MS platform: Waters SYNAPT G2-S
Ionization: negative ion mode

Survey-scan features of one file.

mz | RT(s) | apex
450.809 | 379 | 4.3e2
453.076 | 379 | 3.4e2
441.611 | 380 | 4.0e2
439.366 | 380 | 3.6e2
439.398 | 382 | 3.5e2
451.664 | 382 | 3.3e2
438.819 | 383 | 4.9e2
452.781 | 383 | 3.0e2
304.914 | 385 | 3.7e2
500.227 | 386 | 2.5e2
296.617 | 389 | 4.6e2
438.985 | 389 | 3.1e2
218.997 | 390 | 5.2e2
439.283 | 391 | 2.4e2
215.129 | 394 | 1.4e3
439.162 | 395 | 3.3e2
145.931 | 395 | 2.8e2
439.207 | 395 | 2.7e2
471.086 | 396 | 3.9e2
321.043 | 400 | 4.4e2
146.961 | 400 | 4.1e2
581.254 | 400 | 3.8e2
439.154 | 400 | 2.9e2
204.981 | 401 | 3.4e2
439.001 | 401 | 3.2e2
439.078 | 401 | 3.0e2
439.102 | 401 | 2.7e2
438.959 | 401 | 2.5e2
242.176 | 402 | 1.7e3
249.084 | 402 | 2.5e2
130.966 | 403 | 9.9e2
438.904 | 403 | 3.0e2
499.176 | 405 | 4.9e2
187.097 | 405 | 3.1e2
953.447 | 409 | 7.3e2
955.455 | 411 | 5.0e3
500.226 | 411 | 2.9e3
977.438 | 411 | 6.1e2
499.721 | 411 | 4.5e2
439.220 | 411 | 3.4e2
956.457 | 412 | 2.5e3
431.229 | 412 | 6.1e2
179.070 | 412 | 4.0e2
953.436 | 413 | 6.2e2
541.030 | 413 | 2.7e2
499.219 | 420 | 8.0e2
471.085 | 422 | 2.7e2
977.438 | 424 | 3.5e2
411.978 | 427 | 8.4e2
199.997 | 430 | 1.4e3
304.915 | 430 | 2.8e2
232.977 | 430 | 2.6e2
344.152 | 433 | 4.2e2
415.234 | 433 | 2.6e2
112.984 | 434 | 3.0e2
401.002 | 434 | 2.6e2
978.439 | 436 | 3.2e2
258.992 | 437 | 5.6e2
511.218 | 438 | 2.7e2
954.443 | 442 | 3.5e2
193.087 | 445 | 1.6e3
313.062 | 446 | 3.6e2
438.961 | 446 | 2.5e2
321.044 | 447 | 6.9e2
422.984 | 449 | 3.7e2
293.179 | 450 | 3.8e2
200.498 | 453 | 3.4e2
956.444 | 455 | 3.2e2
481.173 | 455 | 2.9e2
315.255 | 457 | 8.0e2
953.443 | 458 | 6.5e2
243.197 | 459 | 6.0e2
339.198 | 459 | 2.7e2
343.212 | 460 | 1.5e3
200.995 | 463 | 2.5e2
956.462 | 464 | 9.2e2
953.434 | 465 | 4.4e2
499.721 | 465 | 3.5e2
301.158 | 466 | 1.1e3
271.191 | 466 | 4.2e2
373.165 | 466 | 2.8e2
194.082 | 467 | 1.7e3
793.402 | 467 | 1.1e3
815.385 | 467 | 3.7e2
309.102 | 471 | 1.7e3
344.154 | 477 | 5.6e2
339.202 | 478 | 2.6e2
793.409 | 479 | 7.3e2
792.392 | 480 | 4.2e2
309.174 | 481 | 2.7e2
313.239 | 482 | 6.6e2
265.148 | 482 | 5.9e2
791.388 | 486 | 1.1e3
343.250 | 486 | 6.1e2
953.447 | 488 | 4.6e2
371.244 | 489 | 1.6e3
315.254 | 489 | 9.1e2
271.228 | 493 | 9.7e2
299.223 | 497 | 6.1e2
422.329 | 497 | 4.2e2
325.186 | 498 | 2.7e2
239.068 | 499 | 2.5e2
953.444 | 500 | 3.9e2
258.991 | 501 | 4.3e2
476.279 | 502 | 7.1e2
422.329 | 503 | 1.9e3
321.041 | 503 | 2.7e2
419.174 | 505 | 3.7e2
792.392 | 507 | 4.5e2
373.167 | 509 | 9.9e2
321.047 | 509 | 2.6e2
595.291 | 510 | 3.6e3
311.169 | 512 | 2.7e2
313.240 | 513 | 8.1e2
371.246 | 514 | 1.1e3
297.244 | 514 | 5.7e2
343.250 | 514 | 5.0e2
374.168 | 515 | 4.3e2
315.254 | 515 | 2.8e2
375.168 | 515 | 2.6e2
325.185 | 518 | 3.9e2
271.229 | 519 | 4.6e2
293.180 | 521 | 3.6e2
269.212 | 521 | 2.4e2
483.275 | 522 | 3.2e2
295.228 | 523 | 3.5e2
151.012 | 523 | 3.2e2
450.361 | 524 | 1.0e3
264.160 | 531 | 2.9e2
792.390 | 534 | 2.9e2
299.259 | 535 | 4.6e3
367.248 | 535 | 5.4e2
140.939 | 535 | 2.4e2
194.906 | 536 | 2.9e2
571.286 | 537 | 3.1e2
130.041 | 538 | 3.0e2
433.237 | 541 | 1.3e3
325.111 | 541 | 3.0e2
301.157 | 543 | 6.0e2
571.293 | 543 | 4.1e2
311.201 | 544 | 1.6e3
189.039 | 545 | 8.2e2
297.243 | 545 | 7.9e2
209.029 | 546 | 3.3e2
313.111 | 548 | 5.1e2
421.296 | 548 | 2.5e2
571.284 | 551 | 2.9e2
271.228 | 552 | 5.8e2
793.408 | 553 | 2.4e2
791.391 | 554 | 3.3e2
339.127 | 557 | 6.8e2
197.950 | 559 | 3.1e2
342.873 | 562 | 2.5e2
427.179 | 563 | 3.4e2
171.958 | 563 | 2.9e2
437.328 | 563 | 2.6e2
443.300 | 563 | 2.6e2
271.228 | 564 | 1.9e3
435.313 | 564 | 4.2e2
327.127 | 565 | 7.9e3
328.129 | 565 | 2.5e3
299.259 | 565 | 5.6e2
194.906 | 566 | 3.7e2
206.898 | 566 | 2.6e2
384.190 | 567 | 2.9e2
117.929 | 568 | 4.6e2
341.142 | 568 | 4.1e2
112.985 | 568 | 4.1e2
377.270 | 568 | 3.5e2
118.926 | 569 | 3.8e2
106.041 | 570 | 3.8e2
431.194 | 571 | 3.1e2
353.143 | 573 | 6.9e3
253.219 | 573 | 6.0e2
351.148 | 573 | 5.0e2
341.143 | 575 | 4.3e3
379.159 | 575 | 1.3e3
836.583 | 575 | 3.7e2
120.056 | 575 | 3.1e2
112.986 | 576 | 4.4e2
433.333 | 579 | 7.1e2
377.274 | 579 | 4.6e2
151.012 | 579 | 4.2e2
301.160 | 579 | 3.4e2
443.302 | 579 | 3.1e2
341.143 | 580 | 5.6e3
379.159 | 582 | 9.0e2
279.233 | 582 | 3.0e2
369.172 | 584 | 3.0e2
483.274 | 585 | 3.5e2
367.158 | 588 | 2.0e3
498.931 | 591 | 4.2e2
157.052 | 592 | 2.6e2
265.149 | 595 | 3.2e2
187.098 | 595 | 2.6e2
194.906 | 597 | 4.0e2
422.983 | 597 | 3.3e2
355.158 | 598 | 3.9e4
353.165 | 598 | 1.7e3
255.233 | 598 | 1.0e3
